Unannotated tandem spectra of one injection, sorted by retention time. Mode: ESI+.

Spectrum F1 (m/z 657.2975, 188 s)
85.0285  4; 93.0706  5; 116.0708  30
120.0796  14; 129.0539  7; 145.0516  3
147.0647  7; 151.1103  6; 163.0631  2
255.0865  2; 263.1394  100; 264.1407  18
305.0875  4; 341.1353  3; 414.1637  8
414.6703  3; 417.1641  3; 433.1427  4

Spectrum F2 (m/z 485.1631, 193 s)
161.0564  5; 175.0891  11; 185.0454  5
191.0804  66; 192.0818  5; 244.1292  6
245.1296  5; 289.1156  7; 307.1290  41
308.1337  5; 325.1402  49; 326.1422  5
347.0961  30; 485.1635  100

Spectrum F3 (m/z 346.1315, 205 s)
119.0845  10; 125.0614  6; 137.0981  7
147.0823  6; 150.0163  5; 151.0218  5
153.0552  31; 163.0746  4; 165.0902  10
171.0472  4; 183.1009  6; 199.0426  100
200.0462  6; 206.0929  8; 207.0478  12
207.0963  4; 224.1060  7; 239.0737  6

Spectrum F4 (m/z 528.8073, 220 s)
86.0990  8; 129.1028  28; 140.0670  18
181.0986  14; 182.1036  7; 209.0884  9
230.1531  8; 279.1336  100; 280.1359  14
332.1897  7; 365.1072  24; 375.7428  10
376.2055  7; 424.2723  10; 438.2355  25
455.2577  8; 527.1654  9; 528.8052  6

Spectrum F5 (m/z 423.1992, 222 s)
136.0750  4; 203.0591  2; 208.0953  3
245.1307  4; 421.1497  3; 421.2040  21
423.1987  100

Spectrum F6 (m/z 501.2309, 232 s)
86.0967  3; 132.1015  8; 147.1152  7
165.1265  2; 193.1206  2; 263.1444  2
324.2156  7; 326.2808  2; 353.1561  7
355.1752  3; 435.3313  4; 436.3386  3
453.3428  11; 454.3474  4; 486.2695  3
499.1311  3; 499.2142  98; 501.2293  100

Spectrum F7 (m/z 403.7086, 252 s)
70.0666  23; 72.0813  4; 120.0810  100
121.0856  8; 141.1020  12; 148.0606  5
169.0964  17; 217.1328  30; 219.1488  57
220.1532  8; 227.1048  4; 245.1125  42
247.1449  30; 248.1459  7; 288.1739  4
300.1696  7; 318.1814  11; 321.1984  7

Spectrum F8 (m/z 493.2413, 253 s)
120.0818  7; 184.0585  4; 284.0584  4
312.0656  5; 330.0721  8; 340.1470  6
345.0974  75; 346.1012  18; 347.1062  5
491.2265  4; 493.2401  100

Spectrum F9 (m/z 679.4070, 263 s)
116.0696  7; 120.0811  5; 183.1497  6
211.1430  7; 213.1232  100; 214.1282  10
217.1329  13; 219.1463  6; 245.1284  18
247.1403  6; 263.1418  5; 308.1911  6
333.0612  5; 360.1867  15; 365.1058  5
367.2116  6; 431.2289  5; 523.2860  5

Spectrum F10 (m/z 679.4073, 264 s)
116.0693  9; 120.0800  4; 183.1511  4
211.1442  4; 213.1236  100; 214.1275  15
217.1354  9; 245.1291  10; 247.1461  4
263.1384  5; 308.1971  4; 312.1923  7
333.0615  6; 360.1902  7; 365.1105  4
367.2087  4; 537.2977  4; 638.3506  3

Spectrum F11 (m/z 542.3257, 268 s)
127.0327  24; 145.0441  7; 184.0878  2
185.0984  75; 186.1037  16; 187.0971  3
230.0942  3; 321.1581  4; 403.2407  2
421.2520  10; 422.2544  4; 480.3246  3
485.2354  3; 496.3196  7; 498.3363  100
499.3403  27; 500.3412  8

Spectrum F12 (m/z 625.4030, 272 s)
393.9713  3; 455.9900  3; 475.9932  3
477.9889  4; 540.0058  11; 541.0091  2
558.0171  4; 622.0295  100; 623.0314  27
625.4046  4

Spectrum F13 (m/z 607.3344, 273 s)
70.0673  9; 133.0602  10; 136.0728  22
155.0844  10; 183.1462  9; 185.1655  10
213.0875  12; 213.1603  19; 217.1352  9
230.1137  89; 231.1191  8; 245.1271  19
337.2273  21; 365.2169  28; 376.2263  8
594.3237  8; 605.3073  11; 607.3348  100

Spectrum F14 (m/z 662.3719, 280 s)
148.0596  7; 197.1263  7; 199.1061  10
245.1132  100; 246.1168  13; 296.1982  12
298.1772  26; 342.1829  9; 355.1594  12
369.2468  9; 397.2440  24; 427.2737  7
455.2648  12; 496.3135  37; 497.3171  8
583.3260  17; 584.3211  7; 622.0292  31

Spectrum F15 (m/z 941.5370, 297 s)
136.0759  48; 169.1338  15; 181.0979  34
197.1279  14; 211.1432  15; 231.1711  23
258.1078  13; 292.1294  100; 293.1339  13
421.1728  65; 422.1746  21; 441.3084  25
617.2914  14; 730.3774  16; 730.9533  23
825.9560  16; 826.4565  20; 941.5386  83

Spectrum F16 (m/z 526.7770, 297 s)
72.0830  10; 120.0809  100; 166.0855  50
169.0997  13; 199.1076  25; 217.1331  47
219.1501  34; 227.1037  52; 245.1287  37
247.1449  38; 265.1547  11; 316.1628  13
318.1819  12; 326.1733  16; 365.1042  16
374.1735  10; 471.2266  13; 491.2498  10

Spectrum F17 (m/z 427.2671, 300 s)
219.0201  5; 261.0317  5; 365.1066  5
425.2497  22; 427.2686  100

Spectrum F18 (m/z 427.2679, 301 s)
189.0081  5; 203.0564  5; 219.0206  8
365.1017  7; 425.2467  10; 427.2663  100

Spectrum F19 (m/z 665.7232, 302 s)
86.0975  5; 136.0704  6; 258.1106  5
349.1986  29; 477.9948  4; 618.8209  4
622.0310  100; 623.0381  13

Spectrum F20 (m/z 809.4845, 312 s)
120.0815  3; 195.1143  3; 217.1351  4
245.1305  7; 279.1655  3; 308.1994  4
342.1852  7; 360.1944  5; 365.1031  3
376.2233  16; 377.2261  5; 473.2759  100
474.2802  26; 475.2833  6; 572.3416  4
573.3400  3; 638.3517  4; 751.4354  7

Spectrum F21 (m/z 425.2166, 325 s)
119.0179  4; 158.9986  6; 177.0070  5
203.0540  21; 425.2155  100

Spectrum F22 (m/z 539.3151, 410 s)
86.0969  5; 104.1080  36; 105.1097  3
146.9824  19; 164.9922  2; 184.0735  4
240.0998  2; 337.2055  4; 337.2742  17
338.2829  3; 439.2232  3; 473.1988  5
483.2493  100; 484.2527  16; 502.3309  9
503.3311  3; 509.7781  4; 539.3129  4

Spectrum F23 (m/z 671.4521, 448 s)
184.0728  10; 347.2210  100; 348.2223  22
349.2277  3

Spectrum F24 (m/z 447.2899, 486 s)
95.0887  3; 98.9849  28; 116.9935  4
125.0041  3; 144.0689  3; 154.9710  4
155.0108  100; 156.0124  3; 173.0232  4
183.0424  64; 184.9556  3; 444.3407  4

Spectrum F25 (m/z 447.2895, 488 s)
98.9850  32; 155.0112  100; 156.0150  5
183.0418  58; 184.0459  5; 444.3411  6
445.3397  3

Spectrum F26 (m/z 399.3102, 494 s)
175.0163  18; 184.0753  9; 231.0777  10
324.3299  8; 399.3098  100

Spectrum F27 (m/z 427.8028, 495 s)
95.0872  6; 127.0339  15; 137.1321  4
185.0981  40; 186.1053  17; 187.1091  4
311.2976  100; 312.2990  20; 313.2730  6
337.2022  7; 380.2401  8; 381.2373  4

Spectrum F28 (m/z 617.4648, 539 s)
184.0735  3; 287.9475  5; 289.9462  5
290.9286  3; 331.9536  7; 351.9620  6
393.9743  18; 395.9635  3; 413.9784  17
415.9767  11; 455.9894  16; 457.9846  4
475.9964  20; 477.9916  33; 491.3770  3
540.0092  98; 558.0195  31; 617.4644  100

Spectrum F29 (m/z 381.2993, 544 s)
131.0021  26; 133.1029  29; 140.9874  31
143.0007  30; 153.0240  26; 161.0124  25
167.0398  33; 174.9904  47; 176.9882  17
179.1082  26; 181.0529  21; 185.0068  40
187.0085  34; 189.0065  100; 191.0028  20
199.0278  42; 203.0222  41; 205.0186  22

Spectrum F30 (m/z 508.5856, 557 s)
229.1450  1; 256.3018  2; 270.3181  2
337.2771  1; 377.2084  1; 508.5856  100

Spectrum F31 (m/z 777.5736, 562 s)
184.0749  34; 185.0772  1; 277.2100  1
335.2586  2; 337.2713  1; 493.3945  2
494.3923  1; 533.4238  3; 534.4253  1
597.4922  1; 613.4899  3; 614.4937  2
615.4996  3; 616.5029  1; 623.5092  5
633.5139  2; 774.6030  1; 777.5746  100

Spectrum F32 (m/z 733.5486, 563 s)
184.0740  1; 239.2446  1; 261.2227  1
306.2842  1; 313.2767  1; 314.2745  1
337.1081  1; 337.2751  1; 573.4949  6
574.5004  2; 575.5045  1; 591.4741  1
591.5055  1; 593.2441  1; 604.5462  1
611.4802  1; 733.5487  100

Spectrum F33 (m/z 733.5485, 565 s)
277.2221  1; 306.2861  1; 337.2751  1
351.2573  1; 573.4882  3; 574.4916  1
591.4997  1; 597.4950  1; 733.5480  100

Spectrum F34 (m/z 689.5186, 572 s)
184.0766  2; 227.1322  1; 229.1434  3
269.1775  3; 270.1801  1; 339.2900  10
340.2955  4; 351.2157  4; 353.2320  21
354.2361  3; 409.2600  12; 410.2626  4
447.2936  2; 493.3960  2; 533.4246  3
686.4589  3; 687.4824  8; 689.5126  100

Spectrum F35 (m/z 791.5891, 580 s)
184.0741  100; 185.0771  8; 186.0811  3
603.5367  4; 613.4823  7; 649.5419  3
737.4777  4; 788.5650  3; 791.5895  89

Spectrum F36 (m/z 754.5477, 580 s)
179.1413  2; 184.0748  100; 185.0799  3
261.2231  2; 277.2188  8; 317.2531  2
339.2919  3; 351.2532  2; 597.4937  3
599.5089  25; 600.5116  6; 615.5014  29
616.5021  12; 617.5131  3; 754.5489  21

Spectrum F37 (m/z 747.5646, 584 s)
148.9993  2; 184.0752  5; 239.2372  1
577.5247  3; 578.5277  1; 587.5072  3
588.5137  1; 603.5281  2; 604.5403  1
605.5446  1; 621.4904  1; 745.4948  1
745.5410  1; 747.5645  100

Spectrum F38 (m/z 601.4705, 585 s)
119.0867  3; 121.1009  4; 598.3980  4
599.4269  13; 601.4693  100

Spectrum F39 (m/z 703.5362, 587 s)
108.0866  1; 183.0479  1; 184.0760  1
239.2377  1; 262.2562  1; 337.2739  1
384.3333  1; 502.4684  1; 522.4913  1
575.5085  3; 576.5071  1; 577.5215  4
578.5244  2; 579.5242  1; 671.4887  2
672.4921  1; 701.4943  1; 703.5378  100

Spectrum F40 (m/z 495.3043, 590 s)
184.0722  2; 268.2994  1; 495.3041  100

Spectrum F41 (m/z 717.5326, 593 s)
256.2651  4; 262.2535  11; 280.2653  13
281.2684  2; 298.2754  14; 299.2784  3
316.2879  9; 381.2642  10; 437.2877  6
438.2933  2; 518.4952  7; 536.5078  47
537.5092  18; 538.5139  4; 554.5182  28
555.5213  9; 715.5143  11; 717.5310  100

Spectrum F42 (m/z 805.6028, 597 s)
184.0746  67; 185.0780  10; 186.0800  3
736.5394  1; 783.5766  2; 784.5806  6
785.5842  2; 802.5945  2; 803.6008  2
805.6063  100

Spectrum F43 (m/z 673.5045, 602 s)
184.0744  13; 185.0781  1; 321.2418  1
335.2241  3; 336.2227  1; 337.2371  12
337.2746  2; 338.2398  2; 338.2821  1
375.2501  1; 377.2654  1; 391.2459  1
393.2629  4; 394.2676  1; 575.5046  1
670.4772  1; 671.4888  22; 673.5047  100

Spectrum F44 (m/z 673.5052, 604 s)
95.0869  1; 109.1041  1; 124.9988  1
184.0741  30; 185.0762  2; 263.2369  1
319.2260  1; 335.2213  2; 337.2368  11
338.2438  2; 393.2629  5; 394.2623  1
575.5084  2; 576.5081  1; 577.5214  1
670.4799  1; 671.4911  25; 673.5043  100

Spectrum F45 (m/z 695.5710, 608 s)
250.2536  7; 256.2649  3; 262.2542  100
263.2574  12; 280.2652  16; 488.4827  2
500.4856  8; 501.4890  2; 502.5014  2
518.4969  18; 519.4998  5; 680.5495  9
681.5523  2; 693.5295  2

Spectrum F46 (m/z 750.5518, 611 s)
148.9980  7; 184.0739  7; 262.2528  2
264.2663  1; 282.2812  3; 313.2725  2
568.5286  4; 577.5215  6; 578.5222  2
586.5474  2; 587.5471  1; 604.5364  1
625.5149  3; 747.4969  4; 747.5765  1
747.8489  2; 748.4853  1; 750.5524  100

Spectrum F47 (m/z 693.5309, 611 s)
250.2540  6; 256.2652  4; 262.2545  100
263.2568  3; 280.2650  16; 381.2639  3
437.2883  2; 488.4846  3; 500.4859  7
502.5048  2; 518.4965  20; 680.5500  10
691.5150  3; 693.5312  37

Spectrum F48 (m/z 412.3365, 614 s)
95.0871  11; 107.0882  5; 109.1014  8
138.0667  6; 150.0701  21; 151.0762  100
152.0836  21; 165.0895  6; 177.0921  14
189.0907  38; 191.1082  27; 203.1091  17
205.1231  19; 206.1304  17; 217.1219  5
218.1350  8; 231.1410  12; 412.3373  17

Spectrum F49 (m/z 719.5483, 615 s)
148.9982  2; 184.0741  2; 264.2697  5
272.2613  3; 282.2806  6; 381.2654  8
382.2672  2; 437.2902  7; 518.4964  2
536.5092  21; 537.5110  12; 538.5213  3
554.5183  6; 555.5174  4; 575.5088  2
717.5342  21; 717.6017  4; 719.5473  100

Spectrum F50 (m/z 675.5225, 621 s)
184.0745  7; 335.2169  1; 337.2774  2
339.2521  11; 340.2581  2; 359.2560  1
395.2802  5; 396.2832  1; 551.4761  1
551.5104  1; 575.5087  1; 577.5215  1
672.4959  1; 673.3876  1; 673.4192  1
673.5156  17; 675.5215  100

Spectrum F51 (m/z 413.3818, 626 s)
95.0897  7; 105.0702  5; 123.0792  4
135.0823  5; 149.0989  4; 150.0733  6
151.0768  100; 152.0800  6; 159.1208  6
161.1318  4; 165.0939  5; 171.1190  4
177.0930  35; 191.1086  15; 205.1244  19
229.1965  5; 395.3693  6; 413.3757  7

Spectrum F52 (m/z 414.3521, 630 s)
122.0733  3; 123.0820  3; 150.0683  21
151.0763  100; 152.0809  16; 164.0849  3
177.0928  3; 191.1075  18; 192.1114  3
205.1232  3; 414.3518  25

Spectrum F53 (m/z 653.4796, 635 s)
135.1174  1; 317.2101  17; 318.2141  4
319.2198  1; 337.1078  1; 337.2766  2
339.2884  1; 358.3134  1; 373.2381  8
374.2403  2; 375.2560  1; 651.4625  2
653.4792  100

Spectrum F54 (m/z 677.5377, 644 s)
184.0744  5; 335.2288  1; 337.2884  1
339.2533  9; 340.2573  2; 340.2934  1
343.2265  1; 395.2794  8; 396.2802  2
674.5088  1; 675.5220  8; 677.5384  100

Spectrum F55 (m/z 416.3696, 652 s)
122.0742  2; 123.0815  3; 150.0691  20
151.0768  100; 152.0819  15; 164.0848  3
177.0929  5; 191.1088  19; 192.1120  3
416.3696  35

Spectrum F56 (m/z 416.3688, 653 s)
122.0739  2; 123.0813  3; 150.0691  19
151.0768  100; 152.0820  15; 164.0846  2
177.0925  6; 191.1084  19; 192.1125  3
205.1241  3; 416.3689  27

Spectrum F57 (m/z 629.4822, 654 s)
133.1050  2; 135.1149  2; 179.1433  5
227.1291  1; 261.2266  2; 277.2188  7
313.2775  2; 317.2148  14; 318.2117  3
337.2793  2; 339.2935  6; 351.2563  3
353.2743  2; 373.2390  12; 615.4974  6
616.5087  2; 627.4902  2; 629.4807  100

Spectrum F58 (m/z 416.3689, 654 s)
122.0737  3; 123.0815  3; 150.0688  19
151.0769  100; 152.0817  14; 164.0849  3
177.0927  5; 191.1085  17; 192.1116  3
205.1241  2; 416.3689  22

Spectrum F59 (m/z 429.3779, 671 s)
135.0821  2; 136.0895  3; 137.0976  5
149.0979  8; 163.1139  10; 164.0850  19
165.0928  100; 166.0963  11; 175.1141  3
177.0933  13; 177.1291  2; 187.1128  2
191.1091  11; 205.1248  15; 206.1279  2
219.1404  6; 233.1563  3; 429.3779  9

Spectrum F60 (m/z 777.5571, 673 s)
184.0754  100; 185.0795  4; 777.5569  18

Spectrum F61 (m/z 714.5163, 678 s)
95.0858  2; 109.1036  2; 121.1014  3
123.1179  2; 177.1672  4; 239.2425  7
243.2119  3; 304.2688  7; 313.2776  32
314.2791  7; 335.2623  3; 367.2918  4
573.4963  100; 574.4996  44; 575.5050  7
711.4415  4

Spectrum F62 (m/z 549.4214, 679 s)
155.1433  4; 239.2434  4; 271.1965  6
293.1714  7; 299.2247  15; 305.1445  5
321.2083  4; 355.2935  8; 383.3223  11
405.3075  3; 439.3867  20; 440.3890  4
461.3676  6; 549.4206  100

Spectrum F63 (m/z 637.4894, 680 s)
277.2186  6; 337.2793  6; 339.2918  7
340.2888  4; 341.3135  6; 617.5319  4
634.4819  5; 635.5247  5; 637.4894  100

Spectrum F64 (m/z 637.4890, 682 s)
179.1445  5; 277.2169  5; 337.2824  8
339.2965  6; 341.3067  6; 617.5287  4
634.5281  4; 635.5367  5; 637.4922  100

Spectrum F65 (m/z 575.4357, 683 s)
271.1975  6; 465.4089  5; 573.4301  7
573.5041  6; 575.4362  100

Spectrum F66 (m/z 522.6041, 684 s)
252.2698  2; 264.2718  19; 265.2755  4
266.2784  1; 270.3173  2; 282.2817  4
283.2855  1; 502.5039  1; 506.5358  1
522.6037  100

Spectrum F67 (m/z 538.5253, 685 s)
252.2717  12; 253.2753  2; 256.2676  2
264.2719  100; 265.2760  22; 282.2832  21
283.2874  4; 520.5183  3

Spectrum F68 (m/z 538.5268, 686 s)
252.2722  14; 253.2779  2; 256.2660  2
264.2720  100; 265.2759  21; 282.2833  19
283.2846  5; 520.5170  3

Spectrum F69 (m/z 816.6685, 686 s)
184.0742  4; 245.2272  4; 262.2556  23
263.2397  9; 280.2661  32; 281.2686  5
298.2773  13; 356.3537  9; 357.3643  4
618.5900  21; 619.5925  11; 636.6014  100
637.6035  47; 638.6097  14; 654.6111  55
655.6140  33; 656.6205  4; 814.5441  5

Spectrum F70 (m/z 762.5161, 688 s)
95.0888  7; 120.9671  23; 164.0107  100
182.0181  8; 184.0764  10; 337.2805  9
439.2292  14; 599.5140  51; 600.5217  19
601.5112  7; 621.4939  86; 622.4988  44
623.5024  8; 625.5264  24; 719.4745  52
720.4741  34; 721.4785  11; 762.5137  100

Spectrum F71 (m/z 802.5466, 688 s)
86.0996  8; 146.9848  56; 164.9961  8
184.0755  100; 185.0799  10; 337.2760  10
597.5003  17; 598.4974  11; 619.4784  76
620.4794  32; 621.4855  8; 743.4730  51
744.4720  30; 784.5867  9; 799.4930  31
800.4940  19; 800.5888  9; 802.5438  90

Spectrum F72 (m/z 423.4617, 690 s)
97.1018  82; 111.1197  36; 135.1226  34
172.1703  100; 321.1502  29; 421.2247  33

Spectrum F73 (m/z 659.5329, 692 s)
321.2473  3; 339.2897  1; 377.2741  1
657.5121  2; 659.5317  100

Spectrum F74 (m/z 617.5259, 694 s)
121.0992  14; 351.9706  13; 411.9965  12
455.9928  12; 476.0007  21; 477.9999  27
501.4115  12; 533.4164  13; 540.0134  86
558.0168  28; 599.5219  21; 600.5280  16
617.5238  100

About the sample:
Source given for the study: food metagenome
Acquired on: maXis
Extract: ethanol-water (19:1)
Setting: solid material, frozen
Food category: food_source_plant
Method: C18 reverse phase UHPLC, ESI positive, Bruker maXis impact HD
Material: Pine_nuts_Pignolias
Project: GFOP - Food - Beverage - Data set 1
